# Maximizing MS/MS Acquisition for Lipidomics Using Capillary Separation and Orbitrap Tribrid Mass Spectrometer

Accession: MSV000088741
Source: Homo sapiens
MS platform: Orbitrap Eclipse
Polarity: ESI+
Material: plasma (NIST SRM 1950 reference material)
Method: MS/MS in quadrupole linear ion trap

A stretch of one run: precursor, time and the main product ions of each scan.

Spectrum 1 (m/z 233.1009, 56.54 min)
217.0960 (100), 173.1160 (85), 155.0580 (71), 111.1011 (45), 54.9711 (16), 82.9660 (15), 89.1240 (15), 128.9941 (14), 177.9911 (11), 100.9100 (11), 199.1401 (10), 206.0641 (8), 216.0721 (8), 122.0370 (8), 56.9791 (7), 70.9790 (7), 116.9030 (7), 132.9730 (6), 160.0700 (5), 99.0131 (4), 108.1270 (3), 97.9830 (3), 84.9981 (3), 81.0590 (3), 58.8871 (3), 149.9750 (3), 57.9721 (3), 147.0140 (2), 110.0411 (2), 175.9810 (2)

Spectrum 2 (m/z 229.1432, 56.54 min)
100.1011 (100), 69.0711 (24), 55.0130 (19), 151.0230 (14), 115.1160 (12), 95.0701 (12), 87.9891 (11), 83.0031 (10), 57.0191 (10), 97.0770 (8), 108.0130 (8), 201.1570 (8), 113.9110 (8), 141.0051 (8), 183.0880 (7), 211.0171 (7), 172.0760 (6), 66.9060 (6), 105.0470 (6), 101.0200 (5), 81.0150 (5), 129.0581 (5), 111.0910 (5), 154.1040 (5), 123.1260 (4), 99.0890 (4), 88.9820 (4), 200.1740 (4), 173.1510 (3), 158.9681 (3), 169.0540 (3), 187.1100 (3), 113.1090 (3), 145.0280 (3), 107.0590 (3), 71.0481 (3)

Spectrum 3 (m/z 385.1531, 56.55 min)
227.0460 (100), 225.0090 (58), 241.1190 (39), 301.1040 (32), 297.0930 (30), 221.0661 (29), 223.0560 (29), 91.0660 (28), 239.0240 (28), 167.0900 (20), 225.7930 (19), 229.0280 (18), 226.1150 (18), 72.9370 (17), 151.0320 (16), 297.9960 (14), 299.0061 (14), 149.0500 (14), 222.0220 (14), 240.1950 (13), 98.9740 (12), 299.9060 (8), 228.0770 (7), 358.9760 (7), 282.9731 (7), 168.0030 (7), 74.0040 (7), 239.8700 (6), 230.9971 (6), 315.0271 (6), 281.0051 (6), 109.1211 (5), 243.2020 (5), 93.0800 (5), 369.1580 (5), 205.1590 (4)

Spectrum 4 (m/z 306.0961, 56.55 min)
98.9970 (100), 73.0400 (17), 111.0640 (9), 56.9641 (8), 227.1401 (8), 260.1841 (7), 234.9420 (6), 121.0510 (6), 88.0420 (6), 162.0531 (5), 134.8670 (5), 249.2770 (5), 84.9521 (5), 271.1170 (5), 262.2090 (5), 70.0841 (5), 229.0871 (4), 270.1150 (4), 248.8690 (4), 287.9190 (4), 183.0111 (4), 212.2281 (4), 168.9680 (4), 95.0920 (4), 164.8840 (4), 232.1530 (4), 230.2140 (4), 288.3490 (4), 124.9580 (4), 118.0371 (4), 145.9540 (3), 259.7800 (3), 284.1840 (3), 143.9310 (3), 44.9740 (3), 288.8461 (3)

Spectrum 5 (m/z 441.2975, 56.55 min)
99.0280 (100), 352.2820 (17), 351.9290 (14), 102.0841 (6), 315.1660 (5), 285.0740 (4), 123.1181 (4), 202.1990 (4), 302.2211 (3), 57.9670 (3), 210.1051 (2), 356.8271 (2), 334.7750 (2), 380.4531 (2), 159.0091 (2), 184.1481 (2), 84.0901 (2), 126.8970 (2), 66.9230 (2)

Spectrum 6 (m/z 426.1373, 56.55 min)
229.0330 (100), 270.9420 (41), 355.7570 (30), 101.0970 (23), 348.9820 (20), 271.2610 (14), 355.3320 (12), 356.2060 (11), 230.9300 (11), 85.0010 (10), 383.9910 (7), 80.9950 (7), 288.9400 (6), 378.2020 (6), 323.2881 (6), 269.9781 (6), 71.0220 (5), 209.9480 (5), 345.9660 (5), 387.7780 (5), 231.8780 (5), 98.9950 (5), 111.0281 (4), 397.8911 (4), 221.9910 (4), 380.0460 (4), 141.9500 (4), 203.9960 (4), 335.9770 (4), 168.1860 (4), 141.0790 (4), 225.2130 (3), 98.0000 (3), 129.1551 (3), 409.4360 (3), 276.7130 (3)

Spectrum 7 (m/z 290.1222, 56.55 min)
242.1110 (100), 107.9300 (60), 74.0271 (58), 219.0871 (53), 56.9410 (51), 80.9600 (47), 272.2730 (43), 99.0290 (42), 84.9610 (40), 255.2500 (39), 245.1491 (39), 170.9601 (37), 58.0021 (36), 153.0131 (31), 220.0430 (29), 199.2150 (28), 83.1071 (28), 273.1980 (23), 123.1090 (23), 84.1131 (22), 165.1621 (21), 243.8120 (20), 163.1800 (20), 235.8750 (20), 205.9140 (20), 159.9740 (19), 86.0251 (19), 55.0050 (18), 202.1880 (18), 69.9320 (17), 271.8740 (17), 126.8690 (16), 201.8250 (16), 183.1561 (15), 137.0960 (15), 94.8830 (15)

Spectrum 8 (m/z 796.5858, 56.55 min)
183.9740 (100), 737.4590 (13), 796.5771 (11), 86.0630 (9), 613.4590 (8), 185.0110 (5), 163.0211 (4)

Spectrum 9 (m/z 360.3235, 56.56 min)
128.9350 (100), 185.0611 (69), 343.2880 (60), 165.0770 (42), 162.8750 (32), 123.0230 (29), 164.0290 (26), 80.9850 (25), 98.9460 (19), 201.9600 (19), 187.2330 (18), 149.0590 (17), 259.1500 (15), 331.1011 (15), 346.9270 (14), 175.0090 (13), 140.8430 (13), 215.0560 (13), 255.9081 (13), 248.1420 (12), 147.0280 (12), 105.0540 (12), 84.0310 (12), 124.1510 (11), 290.8900 (11), 296.8100 (11), 109.0180 (11), 107.1220 (10), 177.0990 (10), 178.9731 (10), 285.7581 (10), 225.0021 (9), 121.0390 (9), 69.0030 (9), 279.3190 (9), 315.1830 (9)

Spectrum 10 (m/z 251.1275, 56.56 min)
58.9870 (100), 148.9970 (28), 98.9020 (24), 56.9230 (13), 119.9940 (11), 95.0710 (11), 153.0260 (8), 233.1431 (8), 109.0770 (6), 191.1300 (4), 105.0471 (4), 97.0630 (4), 174.9070 (4), 123.0461 (3), 121.0300 (3), 162.1840 (3), 195.0880 (3), 152.0130 (3), 134.9800 (3), 204.9310 (3), 111.0150 (2), 163.0190 (2), 227.8210 (2), 116.9680 (2), 93.0960 (2), 83.0190 (2)

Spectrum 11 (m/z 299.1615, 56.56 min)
281.1520 (100), 56.9590 (53), 54.9901 (36), 282.9760 (33), 283.3271 (20), 228.9841 (16), 96.9421 (13), 239.0531 (13), 199.1180 (12), 85.0890 (12), 81.0981 (12), 99.0780 (11), 226.9381 (10), 135.1030 (9), 253.2260 (9), 68.9081 (9), 284.8521 (9), 83.0680 (9), 227.2561 (9), 71.0630 (9), 123.0141 (8), 113.0711 (8), 140.9880 (8), 186.8790 (7), 257.0760 (7), 198.1310 (7), 93.1210 (7), 73.0340 (6), 142.8800 (6), 58.9140 (6), 210.9870 (6), 90.8760 (6), 189.1271 (6), 157.9440 (5), 100.0710 (5), 111.1460 (5)

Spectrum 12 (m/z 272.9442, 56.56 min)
255.0590 (100), 199.1350 (83), 56.9110 (73), 91.0470 (71), 189.1040 (56), 109.0861 (54), 175.0460 (53), 214.8301 (51), 69.0020 (49), 200.8670 (45), 218.9571 (39), 227.2301 (38), 217.1660 (37), 154.0111 (35), 186.0721 (33), 133.0880 (33), 135.0630 (33), 83.0961 (28), 210.1011 (27), 110.9871 (24), 145.0431 (24), 137.0320 (24), 121.0780 (23), 147.1211 (23), 187.1610 (23), 226.8040 (22), 164.9810 (22), 230.9740 (21), 215.1400 (21), 227.8970 (20), 107.1211 (19), 213.1871 (18), 212.8840 (18), 54.8921 (18), 170.9201 (17), 191.0851 (17)

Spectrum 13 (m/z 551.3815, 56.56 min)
239.0540 (100), 240.0721 (70), 221.0331 (55), 224.9850 (50), 222.1100 (45), 300.1020 (34), 299.0500 (29), 225.9990 (28), 295.0810 (27), 370.1690 (26), 148.9950 (23), 104.0980 (23), 167.0230 (23), 296.1140 (21), 492.2131 (21), 492.5190 (19), 369.1600 (16), 314.0331 (8), 356.1060 (8), 150.0490 (8), 72.9220 (7), 281.9420 (6), 313.1190 (6), 91.0391 (5), 168.0360 (5), 86.0140 (4), 449.4140 (4), 495.4290 (3), 355.0961 (3), 226.7780 (3), 227.9500 (3), 146.8751 (3), 224.0221 (2), 458.3851 (2), 280.9700 (2), 533.3881 (2)

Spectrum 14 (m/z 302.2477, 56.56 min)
99.0780 (100), 102.0680 (20), 213.1370 (14), 57.0111 (7), 140.9720 (7), 93.0800 (6), 201.8991 (5), 95.1160 (4), 162.9910 (3), 107.1230 (3), 113.0290 (3), 121.1480 (3), 161.9310 (3), 105.0910 (2), 284.2570 (2), 80.9840 (2), 57.9351 (2)

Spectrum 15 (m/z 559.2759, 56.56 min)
132.9321 (100), 454.8460 (8), 514.7940 (6), 123.0980 (5), 212.0981 (5), 485.5500 (5), 285.0991 (5), 334.9531 (5), 84.0600 (4), 86.0881 (4), 541.0670 (4), 492.4720 (4), 473.7780 (4), 400.8490 (4), 341.3430 (4), 371.1980 (3), 108.0811 (3), 385.0000 (3), 541.4641 (3), 90.8870 (3), 503.5920 (3), 331.1980 (3), 157.0770 (2), 528.2710 (2), 487.8150 (2), 513.1690 (2), 542.6331 (2), 107.1140 (2), 167.0931 (2), 202.0090 (2), 499.8411 (2)

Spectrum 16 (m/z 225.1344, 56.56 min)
119.9930 (100), 54.9810 (80), 107.0191 (77), 56.0090 (32), 84.9850 (30), 105.0210 (30), 79.0670 (25), 81.0690 (22), 90.9880 (21), 106.0011 (16), 198.0920 (14), 153.0141 (11), 82.0110 (11), 180.0830 (10), 147.9990 (9), 183.0420 (8), 56.9840 (8), 68.9621 (8), 125.1210 (7), 97.0891 (7), 197.0431 (7), 142.0970 (6), 86.0970 (6), 123.9791 (6), 143.9450 (6), 109.0691 (6), 181.2201 (6), 184.1080 (6), 170.0321 (6), 100.0591 (6), 110.0930 (5), 69.9510 (5), 165.9250 (5), 146.9301 (5), 99.0851 (5), 43.9351 (4)

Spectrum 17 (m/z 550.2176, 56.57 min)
384.7480 (100), 240.0460 (46), 356.9580 (43), 468.8900 (39), 221.0210 (38), 222.0190 (38), 372.0970 (35), 241.1160 (34), 239.1460 (33), 426.6990 (32), 223.0940 (24), 225.0361 (24), 298.0950 (22), 227.0290 (20), 510.8980 (20), 226.0191 (19), 385.2041 (19), 427.0891 (18), 242.1440 (17), 224.0271 (15), 355.9850 (15), 149.0080 (14), 371.0650 (13), 297.1130 (13), 149.8950 (13), 370.2660 (12), 302.0470 (10), 299.1830 (10), 301.0680 (10), 299.9370 (10), 296.0440 (9), 227.9760 (9), 300.7320 (9), 300.2530 (9), 167.1780 (8), 104.0360 (8)

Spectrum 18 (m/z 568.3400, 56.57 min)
184.1180 (100), 104.0450 (78), 285.1790 (20), 550.4011 (20), 509.2151 (20), 349.9860 (13), 202.0281 (12), 276.1810 (11), 435.7601 (11), 85.9800 (11), 212.0361 (10), 245.2241 (9), 447.1850 (9), 413.1600 (7), 228.0530 (6), 173.1370 (6), 326.9280 (6), 523.9170 (6), 454.0730 (6), 293.3280 (6), 374.3290 (6), 530.3920 (6), 102.0620 (5), 289.2141 (5), 449.5120 (5), 455.0610 (5), 312.2401 (5), 455.4100 (5), 221.2610 (5), 496.1031 (5), 351.0921 (5), 300.0090 (5), 407.2220 (5), 294.3100 (4), 411.8900 (4), 224.9270 (4)

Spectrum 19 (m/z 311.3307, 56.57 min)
239.0480 (100), 221.0831 (98), 224.9680 (46), 73.0021 (20), 91.0731 (18), 56.9731 (10), 226.9580 (8), 237.9801 (5), 69.0270 (4), 85.0440 (4), 83.0311 (4), 111.1251 (3), 101.0620 (3), 70.9990 (2), 97.0930 (2)

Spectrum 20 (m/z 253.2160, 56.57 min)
197.1400 (100), 98.9950 (81), 140.9860 (62), 57.0150 (56), 123.0251 (41), 97.0740 (33), 95.0620 (30), 109.1290 (27), 179.1000 (25), 81.0761 (21), 151.0710 (18), 69.0421 (17), 107.0361 (16), 137.0950 (16), 235.1471 (16), 165.0691 (16), 211.1260 (15), 135.0781 (15), 67.0000 (14), 83.0041 (14), 70.9940 (14), 89.0150 (13), 225.1521 (13), 54.9330 (13), 121.1071 (12), 207.1930 (12), 85.0020 (11), 189.1900 (11), 58.9640 (11), 125.1170 (11), 92.9710 (11), 158.8920 (11), 236.1211 (10), 103.0661 (10), 177.0731 (10), 163.1860 (10)

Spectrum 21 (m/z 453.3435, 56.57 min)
435.3021 (100), 336.1200 (31), 210.1390 (25), 209.2640 (18), 87.0630 (12), 276.7220 (10), 337.2621 (10), 100.0220 (10), 123.0361 (9), 200.7920 (9), 121.1260 (7), 127.9980 (7), 420.8851 (7), 258.2030 (7), 164.0161 (7), 157.1200 (6), 180.0991 (6), 83.0230 (6), 101.9561 (6), 436.0970 (6), 410.0930 (6), 316.1731 (6), 339.2220 (5), 377.1450 (5), 320.2231 (5), 133.9581 (5), 192.8090 (5), 363.0311 (5), 379.1710 (5), 259.2100 (5), 279.3071 (5), 132.8530 (5), 212.0951 (4), 342.2961 (4), 237.0450 (4), 435.7570 (4)

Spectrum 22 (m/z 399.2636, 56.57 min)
199.0401 (100), 56.9660 (70), 101.0530 (48), 111.0280 (45), 71.0661 (45), 128.9550 (37), 54.9810 (26), 83.0280 (25), 299.2430 (24), 85.0551 (20), 147.0420 (12), 142.9601 (12), 99.0300 (11), 102.1311 (9), 124.9710 (8), 255.0180 (8), 123.0960 (7), 202.0510 (7), 81.0461 (7), 381.2560 (6), 174.9890 (6), 285.1710 (5), 212.9700 (5), 193.1830 (4), 183.9200 (4), 243.1000 (4), 144.9090 (4), 345.0941 (4), 353.1100 (4), 86.9720 (4), 334.6930 (4), 301.1281 (4), 84.0281 (3), 296.1280 (3), 224.9240 (3), 95.0360 (3)

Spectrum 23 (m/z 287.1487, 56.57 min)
98.9460 (100), 111.1080 (60), 69.0501 (54), 117.0580 (29), 269.2211 (28), 54.9870 (26), 56.9460 (25), 160.9171 (18), 227.2150 (17), 73.0340 (16), 270.8990 (15), 94.9600 (15), 81.0351 (15), 97.0680 (15), 104.9840 (14), 112.9541 (14), 124.8820 (14), 85.0140 (13), 71.0500 (13), 83.0270 (12), 108.9471 (12), 65.0400 (11), 252.0301 (11), 161.8660 (10), 143.0640 (10), 132.9671 (9), 225.2600 (8), 62.9200 (8), 245.1121 (8), 203.1170 (8), 268.8360 (8), 90.9580 (8), 93.0680 (7), 107.0131 (7), 270.2020 (7), 151.0640 (7)

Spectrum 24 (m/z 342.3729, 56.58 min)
90.9840 (100), 56.9730 (93), 99.0510 (85), 100.0450 (60), 70.9710 (33), 91.9811 (30), 83.0971 (27), 325.9531 (24), 97.0891 (23), 268.8970 (22), 123.1670 (20), 101.9401 (20), 84.8930 (20), 72.9601 (19), 72.0700 (18), 240.8340 (17), 184.1870 (15), 73.9520 (15), 68.8930 (15), 140.9991 (13), 286.1960 (12), 218.1181 (11), 167.0301 (11), 127.0481 (11), 307.6861 (11), 165.1180 (11), 243.9960 (11), 325.3330 (10), 81.0410 (9), 324.2120 (9), 309.7001 (9), 321.0580 (8), 54.9790 (8), 281.9020 (8), 202.7960 (7), 183.0040 (7)

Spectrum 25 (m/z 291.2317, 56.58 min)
121.0441 (100), 56.9760 (62), 179.1301 (29), 245.1160 (28), 135.1470 (25), 84.9541 (23), 95.0560 (22), 149.0840 (21), 196.9480 (21), 71.0661 (21), 213.0881 (20), 83.0931 (19), 122.9471 (18), 58.9170 (18), 151.1380 (17), 81.0871 (16), 219.0270 (16), 273.9921 (16), 145.0710 (16), 133.1320 (16), 157.0211 (15), 54.9791 (15), 107.0510 (13), 273.0710 (13), 97.0141 (12), 174.9701 (12), 69.0050 (11), 191.1410 (10), 139.0221 (10), 101.0511 (10), 147.0420 (10), 162.1490 (9), 163.0090 (8), 171.0431 (8), 231.0240 (7), 226.7870 (6)

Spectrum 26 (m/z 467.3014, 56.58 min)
133.0450 (100), 89.0670 (73), 393.4001 (61), 449.1750 (57), 424.8860 (56), 361.9101 (50), 363.9801 (35), 403.3030 (33), 83.8740 (31), 432.9150 (30), 367.0010 (30), 351.3671 (29), 154.9390 (28), 435.1370 (28), 95.0860 (28), 422.1291 (25), 197.0831 (25), 433.9531 (24), 223.9591 (24), 323.0730 (24), 405.3210 (23), 317.7410 (23), 80.9290 (22), 402.8801 (22), 354.3020 (21), 421.0110 (19), 264.9450 (19), 283.0640 (18), 240.7710 (18), 213.1030 (17), 343.2650 (17), 386.1200 (16), 431.3730 (16), 391.8460 (16), 326.1460 (15), 311.2840 (15)

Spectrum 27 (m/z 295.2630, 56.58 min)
225.0280 (100), 91.0441 (23), 72.9700 (20), 226.9960 (14), 56.9480 (3), 225.8890 (2), 228.9970 (2)

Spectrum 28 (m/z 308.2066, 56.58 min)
101.0090 (100), 58.9231 (49), 56.9360 (30), 121.1230 (24), 91.0160 (20), 290.1021 (18), 129.0200 (17), 265.9930 (16), 89.0400 (13), 220.0040 (13), 73.0200 (12), 80.9390 (10), 123.8811 (10), 204.2520 (10), 133.1220 (9), 95.1310 (8), 199.0610 (8), 248.0140 (8), 209.1470 (8), 236.9871 (8), 252.0831 (8), 137.0981 (7), 194.9460 (7), 231.2700 (7), 54.9600 (7), 211.0120 (7), 115.1161 (7), 226.2401 (6), 264.7980 (6), 150.0710 (6), 280.0320 (6), 228.0010 (5), 276.3340 (5), 110.0710 (5), 163.1630 (5), 249.0130 (5)

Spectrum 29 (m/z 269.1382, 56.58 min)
229.0440 (100), 142.0620 (89), 57.0120 (87), 71.0920 (79), 88.1191 (77), 95.0710 (75), 81.0880 (65), 97.0100 (51), 69.0960 (46), 172.9960 (45), 163.1231 (43), 99.0620 (41), 211.2531 (41), 135.0581 (40), 123.0510 (39), 147.0560 (38), 158.9440 (37), 129.9080 (37), 201.1640 (37), 210.8580 (37), 253.0090 (36), 112.9180 (33), 187.1641 (31), 215.0580 (31), 243.0260 (29), 144.9590 (29), 127.1151 (28), 133.0090 (26), 161.0601 (25), 57.9680 (25), 120.9381 (24), 100.9780 (20), 154.9340 (19), 67.0551 (19), 197.1330 (17), 150.9841 (16)

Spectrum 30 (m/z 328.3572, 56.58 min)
239.0421 (100), 221.0550 (58), 224.9610 (22), 56.9860 (8), 73.0690 (8), 91.0451 (6), 98.9271 (6), 229.0221 (5), 111.0650 (4), 227.0131 (3), 83.0970 (3), 148.9401 (3), 71.0020 (3), 310.0011 (3), 152.0790 (3), 95.0830 (2), 154.1421 (2), 234.0991 (2), 153.1000 (2), 252.0151 (2)

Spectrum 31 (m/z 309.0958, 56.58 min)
56.9600 (100), 123.0340 (57), 117.0651 (25), 81.0570 (19), 71.0431 (17), 212.9841 (16), 109.0251 (16), 182.2050 (15), 154.9750 (15), 267.2170 (13), 85.0560 (12), 149.0150 (11), 114.8640 (11), 120.8830 (10), 136.9760 (10), 68.9720 (10), 101.0200 (10), 263.8941 (9), 83.0031 (9), 291.0520 (9), 223.0431 (9), 133.0360 (8), 126.9640 (8), 119.0260 (8), 147.0520 (8), 249.1001 (7), 57.9680 (7), 129.1070 (7), 105.0011 (7), 54.9690 (7), 90.9280 (7), 202.9480 (6), 135.0520 (6), 190.9081 (6), 102.9910 (6), 255.0610 (6)

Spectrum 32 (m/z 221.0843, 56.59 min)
149.0240 (100), 73.0340 (21), 91.0461 (20), 92.9910 (10), 74.9881 (9), 177.1400 (9), 209.0340 (6), 56.9710 (5), 109.1130 (5), 121.1020 (4), 205.1380 (3), 89.0310 (3), 135.0260 (3), 125.0520 (2), 69.0021 (2), 99.0740 (2), 107.0740 (2), 81.0200 (2), 54.9291 (2), 91.8860 (2)

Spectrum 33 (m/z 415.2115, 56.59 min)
119.1090 (100), 344.9210 (46), 91.0000 (15), 72.9650 (13), 107.0910 (3), 344.3571 (3), 354.9441 (2), 134.9691 (2), 282.9290 (2), 87.9530 (2), 103.0860 (2)

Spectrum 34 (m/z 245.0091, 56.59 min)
115.0400 (100), 161.9641 (57), 69.0120 (51), 54.9360 (21), 217.8810 (18), 110.9480 (14), 218.2280 (11), 114.0110 (11), 176.0420 (9), 227.9300 (9), 129.1320 (9), 119.0091 (9), 133.9890 (9), 163.8450 (8), 215.9741 (8), 109.1400 (8), 146.0181 (7), 71.9361 (7), 162.9080 (7), 183.1261 (6), 159.9841 (6), 101.0990 (6), 144.8470 (6), 94.9240 (6), 98.9930 (6), 131.8660 (6), 97.0630 (6), 157.9421 (5), 168.0210 (5), 189.9961 (5), 87.0901 (5), 111.9751 (5), 105.0630 (5), 83.9680 (4), 107.0020 (4), 161.1700 (4)

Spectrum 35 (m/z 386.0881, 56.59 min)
226.0510 (100), 225.0641 (68), 262.9640 (44), 219.0181 (40), 245.0130 (39), 239.9801 (37), 222.0370 (33), 91.0710 (29), 238.9470 (28), 357.8130 (25), 300.0500 (24), 72.9831 (19), 296.0920 (19), 299.0230 (14), 162.9690 (14), 221.1450 (14), 166.9880 (13), 228.0280 (13), 168.0060 (13), 226.9251 (12), 327.0880 (11), 149.0410 (11), 150.0021 (9), 98.9960 (7), 295.0261 (7), 281.9750 (7), 144.9141 (7), 92.0940 (7), 160.9451 (6), 313.9111 (5), 217.1891 (5), 159.9471 (4), 222.9061 (4), 100.0510 (4), 302.2750 (4), 241.0341 (3)

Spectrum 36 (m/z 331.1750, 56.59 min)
98.9901 (100), 229.0110 (8), 161.1610 (7), 54.9140 (7), 91.0591 (7), 57.0320 (7), 149.0040 (7), 313.2090 (6), 241.9000 (5), 289.0570 (5), 117.0600 (5), 271.2130 (4), 83.0951 (4), 215.1771 (4), 109.0431 (4), 270.8690 (3), 174.9131 (3), 111.1020 (3), 133.0660 (3), 84.0431 (3), 81.0940 (3), 72.9570 (3), 177.1931 (3), 224.0981 (3), 85.9320 (3), 95.0470 (3), 122.9900 (3), 108.0431 (3), 159.1650 (3), 97.0650 (2), 217.1871 (2), 71.0250 (2), 131.0950 (2), 85.0660 (2), 163.0580 (2), 115.1170 (2)

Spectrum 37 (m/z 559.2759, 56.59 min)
132.9920 (100), 501.2810 (25), 213.1030 (21), 400.2580 (20), 470.0620 (20), 443.8140 (17), 476.6891 (17), 429.7470 (17), 474.0010 (16), 426.8941 (15), 530.9041 (15), 543.3021 (14), 309.0090 (12), 444.2770 (12), 481.8770 (12), 408.6911 (12), 516.3570 (11), 440.4590 (11), 533.2170 (10), 239.9050 (10), 373.7511 (10), 134.0790 (10), 342.1561 (10), 315.2000 (10), 423.1741 (9), 402.2971 (9), 201.9960 (9), 299.9680 (9), 407.6991 (9), 228.1151 (8), 514.2780 (8), 89.0770 (8), 524.5490 (8), 506.8650 (8), 498.1030 (7), 283.0770 (7)

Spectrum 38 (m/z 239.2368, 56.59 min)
221.0940 (100), 91.0561 (57), 73.0090 (36), 44.9660 (32), 89.1211 (28), 104.9631 (26), 148.9820 (13), 56.9060 (13), 68.9900 (12), 95.0971 (12), 123.0810 (11), 163.0371 (10), 81.0270 (9), 70.9530 (8), 155.0430 (8), 193.1620 (7), 59.0450 (7), 97.1150 (7), 119.0811 (6), 66.9430 (6), 197.1050 (6), 109.0070 (5), 121.0050 (5), 211.1831 (5), 225.0160 (5), 125.1280 (4), 164.9330 (4), 55.0770 (4), 223.0021 (4), 107.0201 (4), 166.8510 (3), 135.1061 (3), 169.1230 (3), 160.9890 (3), 151.1450 (3), 92.9610 (3)

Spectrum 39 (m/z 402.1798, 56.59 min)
148.9390 (100), 225.9740 (73), 298.0150 (72), 228.0300 (52), 71.0330 (50), 242.1690 (48), 223.1170 (45), 202.2491 (41), 56.9900 (40), 227.0180 (39), 102.1110 (31), 284.7981 (28), 85.0750 (27), 301.8240 (26), 297.1400 (26), 283.8681 (23), 122.9890 (23), 300.8321 (23), 302.2460 (22), 224.0070 (20), 224.9820 (18), 387.3170 (18), 240.9460 (17), 216.0990 (16), 295.9020 (16), 203.1001 (15), 299.9720 (15), 319.2661 (15), 245.1340 (14), 165.1580 (14), 220.8260 (14), 327.2341 (13), 315.9231 (13), 185.1650 (13), 296.2290 (13), 359.7610 (12)

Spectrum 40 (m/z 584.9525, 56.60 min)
426.7870 (100), 384.7110 (81), 468.8351 (71), 510.9800 (42), 385.1251 (33), 553.0521 (28), 469.2570 (17), 356.9490 (14), 356.2601 (9), 441.7880 (9), 442.1620 (7), 432.2771 (5), 417.2071 (5), 566.6570 (5), 398.8370 (5), 358.4141 (4), 103.1381 (4), 133.1781 (4), 88.9930 (4), 413.7581 (4), 147.0030 (4), 384.3690 (4), 396.9100 (4), 371.3900 (4), 425.6610 (4), 426.1541 (4), 371.9420 (3), 504.3240 (3), 396.4311 (3), 372.8500 (3), 378.8871 (3), 354.7490 (3), 470.0940 (3), 283.9640 (3), 418.4650 (3), 531.5190 (3)
